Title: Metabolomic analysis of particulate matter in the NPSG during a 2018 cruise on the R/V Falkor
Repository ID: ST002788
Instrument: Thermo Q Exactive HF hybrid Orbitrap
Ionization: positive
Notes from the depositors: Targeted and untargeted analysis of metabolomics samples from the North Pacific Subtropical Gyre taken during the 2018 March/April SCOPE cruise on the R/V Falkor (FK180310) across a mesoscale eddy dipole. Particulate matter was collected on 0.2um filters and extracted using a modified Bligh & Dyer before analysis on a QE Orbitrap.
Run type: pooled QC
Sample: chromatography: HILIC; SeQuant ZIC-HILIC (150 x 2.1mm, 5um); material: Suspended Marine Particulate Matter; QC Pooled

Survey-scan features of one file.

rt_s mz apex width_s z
442 223.064 1.3e5 18 -
443 146.118 6.4e4 11 -
443 184.105 5.6e4 7 -
444 264.181 5.4e4 5 -
446 114.987 5.1e4 11 -
446 188.092 4.5e4 5 -
447 194.118 2.9e5 180 -
447 358.222 6.0e4 15 -
447 105.045 5.8e4 13 -
447 111.067 5.5e4 7 -
448 184.956 3.7e5 35 -
448 207.069 2.4e5 14 -
448 204.965 1.4e5 34 -
448 200.934 1.3e5 32 -
448 242.880 6.3e4 21 -
448 337.205 6.3e4 8 -
448 397.757 5.8e4 13 -
449 77.110 3.4e5 15 -
449 145.050 8.7e4 20 -
449 245.991 7.4e4 24 -
449 165.063 5.7e4 7 -
449 185.154 4.9e4 15 -
450 202.932 1.4e5 34 -
450 366.051 7.9e4 16 -
450 76.103 7.8e4 15 -
450 167.047 5.4e4 8 -
450 388.233 4.6e4 5 -
451 176.128 3.9e5 15 -
451 243.958 3.5e5 32 -
451 283.907 2.6e5 26 -
451 229.978 2.6e5 34 -
451 285.905 1.8e5 25 -
451 281.909 1.2e5 26 -
451 288.862 1.1e5 35 -
451 243.993 7.4e4 25 -
451 222.149 7.1e4 21 -
451 283.973 6.8e4 26 -
451 290.860 6.8e4 23 -
451 84.081 5.8e4 11 -
451 404.228 5.5e4 10 -
451 116.985 5.5e4 10 -
451 181.127 2.5e5 23 -
451 202.967 1.3e5 32 -
451 373.095 9.2e4 15 -
451 285.971 8.6e4 35 -
451 191.107 7.4e4 45 -
451 268.155 6.9e4 13 -
451 179.143 6.6e4 67 -
451 450.270 6.3e4 17 -
451 184.097 6.0e4 21 -
451 169.097 5.9e4 12 -
451 159.117 5.3e4 7 -
451 173.081 5.3e4 8 -
452 164.101 5.5e4 15 -
452 161.133 4.3e4 8 -
453 62.982 3.8e5 4 -
453 226.946 1.2e5 35 -
453 224.949 1.1e5 32 -
453 105.043 1.1e5 27 -
453 123.007 1.0e5 16 -
453 184.133 6.8e4 14 -
453 183.922 6.1e4 8 -
453 286.864 5.1e4 15 -
453 116.119 4.8e4 10 -
454 154.072 7.5e4 11 -
454 165.063 6.5e4 8 -
454 376.197 5.9e4 44 -
454 260.922 5.7e4 16 -
454 258.170 5.1e4 11 -
455 228.982 2.0e5 33 -
455 123.117 1.7e5 78 -
455 246.097 1.6e5 19 -
455 225.079 1.4e5 16 -
455 299.884 8.1e4 23 -
455 87.056 5.8e4 13 -
455 188.952 5.7e4 23 -
456 244.944 1.0e5 31 -
456 139.087 6.3e4 42 -
456 130.050 4.9e4 7 -
457 176.092 5.6e4 14 -
458 94.546 3.0e5 89 -
459 198.089 7.6e4 14 -
459 331.175 5.9e4 34 -
459 167.143 5.0e4 7 -
460 221.117 6.0e4 7 -
460 207.102 5.5e4 7 -
460 289.165 4.7e4 7 -
460 228.131 4.7e4 5 -
460 126.092 4.4e4 5 -
461 222.149 5.8e4 35 -
461 117.103 5.3e4 11 -
461 241.960 3.3e5 36 -
461 167.068 8.4e4 46 -
461 303.155 7.0e4 9 -
461 179.054 6.2e4 23 -
461 90.056 6.0e4 53 -
461 341.158 5.7e4 6 -
461 358.223 4.8e4 4 -
462 234.134 1.9e5 305 -
462 199.042 1.5e5 72 -
462 220.118 8.9e4 55 -
462 242.947 8.1e4 28 -
462 161.096 7.4e4 67 -
462 187.108 7.1e4 18 -
462 200.128 6.2e4 46 -
462 434.239 5.4e4 5 -
462 268.155 5.1e4 7 -
463 183.029 2.1e5 79 -
463 177.058 1.3e5 16 -
463 166.071 1.1e5 111 -
463 165.064 9.6e4 10 -
463 83.015 7.3e4 99 -
463 239.022 7.1e4 24 -
463 275.149 5.9e4 33 -
463 337.205 5.9e4 27 -
463 103.087 5.8e4 19 -
463 153.066 5.6e4 7 -
463 130.050 5.5e4 18 -
463 184.181 5.5e4 12 -
463 448.254 5.2e4 4 -
463 264.181 5.2e4 13 -
464 143.049 3.0e5 90 -
464 152.074 9.4e4 12 -
464 143.011 6.9e4 37 -
464 297.050 6.1e4 15 -
464 330.191 6.0e4 26 -
464 325.164 5.0e4 8 -
464 87.056 4.6e4 9 -
465 225.021 1.4e5 81 -
465 215.164 9.3e4 146 -
465 84.012 9.1e4 103 -
466 100.025 2.0e5 98 -
466 153.127 6.0e4 27 -
466 73.077 5.4e4 26 -
466 112.051 5.1e4 23 -
467 116.002 7.1e4 68 -
467 269.011 6.9e4 71 -
467 143.070 5.8e4 15 -
467 207.102 5.5e4 11 -
467 112.040 5.3e4 12 -
467 159.117 5.2e4 19 -
468 161.063 2.9e5 17 -
468 165.051 1.4e5 76 -
468 172.133 1.1e5 25 -
468 182.094 7.3e4 12 -
468 157.097 6.5e4 15 -
468 207.138 6.0e4 19 -
468 101.080 5.3e4 6 -
468 256.155 5.1e4 7 -
468 112.087 4.8e4 8 -
469 142.052 2.6e5 102 -
469 190.144 1.2e5 14 -
469 122.072 7.3e4 124 -
469 240.123 5.8e4 39 -
469 169.069 5.6e4 12 -
469 88.040 5.2e4 26 -
470 282.279 2.6e5 180 -
470 217.107 1.2e5 144 -
470 134.081 1.0e5 50 -
470 327.142 6.3e4 13 -
470 201.039 6.1e4 21 -
470 141.139 5.7e4 42 -
470 126.092 5.0e4 15 -
470 388.233 4.9e4 15 -
471 223.977 2.3e5 153 -
471 318.155 5.3e4 7 -
471 450.270 4.3e4 5 -
471 94.546 2.7e5 15 -
471 176.092 8.0e4 20 -
471 313.996 7.0e4 7 -
471 145.061 6.7e4 29 -
471 152.082 6.6e4 50 -
471 167.047 6.4e4 50 -
471 105.044 6.2e4 39 -
471 303.937 6.1e4 8 -
471 295.190 6.0e4 46 -
471 300.181 5.2e4 23 -
472 139.972 7.0e4 7 -
472 247.167 5.7e4 38 -
473 125.045 1.2e5 100 -
473 95.049 8.3e4 4 -
473 251.985 6.5e4 19 -
473 202.108 6.5e4 34 -
473 112.040 6.4e4 16 -
473 278.212 4.9e4 7 -
474 214.975 9.9e4 22 -
474 180.999 6.4e4 20 -
475 237.959 1.7e5 49 -
475 133.099 1.2e5 14 -
475 283.283 7.4e4 8 -
475 216.123 6.3e4 48 -
475 97.040 5.5e4 39 -
475 221.117 5.4e4 8 -
475 241.004 5.3e4 17 -
475 230.175 4.8e4 8 -
476 292.014 2.9e5 77 -
476 240.024 1.3e5 43 -
476 113.097 6.0e4 9 -
476 229.155 5.8e4 10 -
477 239.957 2.4e5 47 -
477 95.050 8.8e4 4 -
477 168.044 7.6e4 97 -
477 183.037 6.8e4 5 -
477 272.186 6.3e4 13 -
477 209.154 6.2e4 14 -
477 255.935 5.6e4 22 -
477 251.164 5.4e4 46 -
477 140.082 5.4e4 30 -
477 199.998 5.0e4 5 -
477 143.107 4.5e4 7 -
478 196.933 6.0e4 28 -
480 198.997 1.7e5 42 -
480 95.050 8.8e4 18 -
480 101.080 4.5e4 7 -
481 94.546 3.0e5 13 -
481 151.042 1.1e5 18 -
481 80.949 1.2e5 39 -
483 273.170 4.3e4 10 -
485 148.043 1.5e5 14 -
485 200.994 1.0e5 32 -
485 185.154 5.3e4 23 -
485 242.915 5.3e4 13 -
485 231.123 5.3e4 10 -
485 325.202 5.1e4 17 -
485 151.062 5.1e4 7 -
486 198.149 6.8e4 8 -
486 115.087 5.3e4 8 -
486 391.285 5.2e4 16 -
486 207.138 4.4e4 6 -
487 198.931 8.5e4 43 -
487 241.954 8.5e4 51 -
487 242.021 7.5e4 38 -
487 185.034 6.1e4 6 -
488 259.987 1.2e5 49 -
488 244.913 7.1e4 34 -
488 335.877 5.9e4 36 -
488 96.045 5.1e4 26 -
488 142.123 4.5e4 16 -
489 157.170 1.8e5 28 -
489 257.990 1.2e5 52 -
489 251.934 6.0e4 28 -
489 227.934 5.0e4 7 -
490 120.024 5.6e4 6 -
490 334.223 4.7e4 6 -
490 802.963 4.7e4 5 -
491 73.029 6.6e4 13 -
491 143.070 4.9e4 5 -
491 126.103 4.3e4 9 -
491 216.940 6.1e4 53 -
492 114.055 8.4e4 22 -
492 61.012 5.6e4 10 -
492 286.165 5.0e4 14 -
493 63.027 3.9e5 17 -
493 178.123 1.2e5 65 -
493 134.643 1.1e5 14 -
493 135.454 9.8e4 14 -
494 182.081 2.2e5 21 -
494 62.019 5.9e4 12 -
496 131.070 3.9e5 11 -
496 138.047 2.3e5 18 -
496 182.060 7.1e4 15 -
496 333.880 6.9e4 40 -
496 114.987 4.9e4 20 -
497 757.017 3.8e5 43 -
497 163.116 3.1e5 23 -
497 755.020 2.8e5 47 -
497 753.023 1.6e5 39 -
497 271.129 1.5e5 15 -
497 191.074 1.4e5 19 -
497 763.008 1.0e5 41 -
497 214.943 7.7e4 59 -
497 148.097 5.9e4 25 -
497 295.191 5.1e4 10 -
497 227.425 4.7e4 7 -
498 223.064 1.1e5 16 -
498 147.048 9.0e4 22 -
498 101.080 4.3e4 9 -
499 94.546 3.2e5 28 -
499 160.133 2.2e5 21 -
499 133.101 4.8e4 18 -
500 761.011 2.1e5 43 -
500 200.962 1.8e5 62 -
500 100.040 9.7e4 15 -
500 185.034 5.8e4 5 -
500 320.171 5.2e4 13 -
500 183.138 4.3e4 5 -
500 239.164 5.9e4 6 -
500 202.960 5.8e4 19 -
500 385.995 4.8e4 13 -
500 436.255 4.5e4 12 -
501 105.045 4.5e4 9 -
502 383.997 8.4e4 39 -
502 95.050 5.9e4 12 -
503 198.149 6.1e4 48 -
503 315.180 4.6e4 7 -
504 242.223 1.4e5 20 -
504 187.108 5.2e4 8 -
504 122.072 4.8e4 24 -
504 142.054 4.6e4 7 -
505 198.965 2.1e5 67 -
505 382.000 8.1e4 45 -
505 115.557 6.2e4 8 -
506 759.014 3.3e5 42 -
506 222.991 5.5e4 15 -
506 97.040 4.6e4 20 -
507 172.116 5.4e4 26 -
509 201.011 4.8e4 5 -
510 94.546 3.5e5 26 -
510 183.037 6.9e4 12 -
510 164.107 5.1e4 5 -
511 181.999 6.4e4 49 -
511 95.049 5.1e4 9 -
511 490.004 4.4e4 12 -
512 88.113 2.9e5 20 -
512 575.034 5.9e4 13 -
512 735.042 5.0e4 5 -
512 172.181 6.1e4 17 -
513 157.939 5.2e4 17 -
513 121.065 4.8e4 11 -
513 251.128 4.5e4 6 -
515 736.040 5.9e4 5 -
515 246.134 4.5e4 18 -
516 718.022 2.7e5 54 -
516 720.019 1.9e5 64 -
516 722.017 1.3e5 45 -
516 343.006 1.1e5 47 -
516 345.003 8.9e4 50 -
516 341.009 7.8e4 28 -
516 183.996 6.1e4 31 -
516 185.034 4.7e4 11 -
517 246.097 3.1e5 22 -
517 724.013 5.0e4 10 -
517 239.164 4.6e4 14 -
517 225.208 4.4e4 14 -
518 151.042 1.0e5 21 -
518 166.071 4.9e4 12 -
518 216.021 4.7e4 5 -
518 408.223 4.4e4 8 -
519 106.066 4.6e4 5 -
519 105.044 4.5e4 35 -
519 368.496 4.5e4 5 -
520 737.040 5.7e4 18 -
520 292.927 5.7e4 12 -
521 187.108 5.2e4 7 -
522 247.167 5.2e4 15 -
522 734.044 4.8e4 7 -
523 574.035 6.6e4 27 -
524 272.134 5.5e4 19 -
524 303.903 4.6e4 5 -
525 195.077 1.1e5 22 -
526 149.117 4.7e4 20 -
527 165.058 5.0e4 14 -
528 159.077 2.4e5 23 -
528 735.043 6.6e4 10 1
528 575.034 5.9e4 12 -
528 95.049 5.6e4 25 -
528 130.980 4.6e4 23 -
529 134.081 2.6e5 18 -
529 87.045 1.2e5 14 -
529 145.061 9.9e4 16 -
529 129.139 6.1e4 10 -
530 149.063 3.0e5 14 -
530 266.160 5.6e4 13 -
530 339.345 5.5e4 15 -
530 148.097 5.4e4 24 -
530 225.123 4.6e4 29 -
531 147.100 2.0e5 18 -
532 185.034 5.6e4 9 -
535 94.546 3.5e5 18 -
535 289.139 3.2e5 14 1
535 716.025 2.4e5 64 -
535 714.030 1.2e5 12 -
535 144.113 4.6e4 6 -
537 90.056 1.2e5 11 -
537 80.948 4.3e4 16 -
542 189.123 6.3e4 27 -
543 75.094 7.3e4 6 -
544 160.108 8.3e4 6 -
545 525.559 5.7e4 16 -
545 183.996 4.3e4 9 -
546 341.045 2.2e5 47 -
546 267.927 6.1e4 37 -
546 341.009 4.5e4 6 -
546 758.031 7.3e4 35 -
546 212.212 5.1e4 17 -
547 192.123 2.4e5 12 -
547 439.014 4.7e4 40 -
548 115.123 2.5e5 11 -
548 449.049 1.5e5 35 -
548 498.058 1.2e5 39 -
548 329.135 6.8e4 20 -
548 115.059 6.1e4 30 -
548 475.551 4.8e4 11 -
549 195.069 1.9e5 13 -
549 175.108 1.2e5 13 -
549 90.061 5.3e4 32 -
549 527.556 5.3e4 6 -
550 191.074 9.8e4 15 -
550 141.067 4.4e4 11 -
551 873.573 8.9e4 21 -
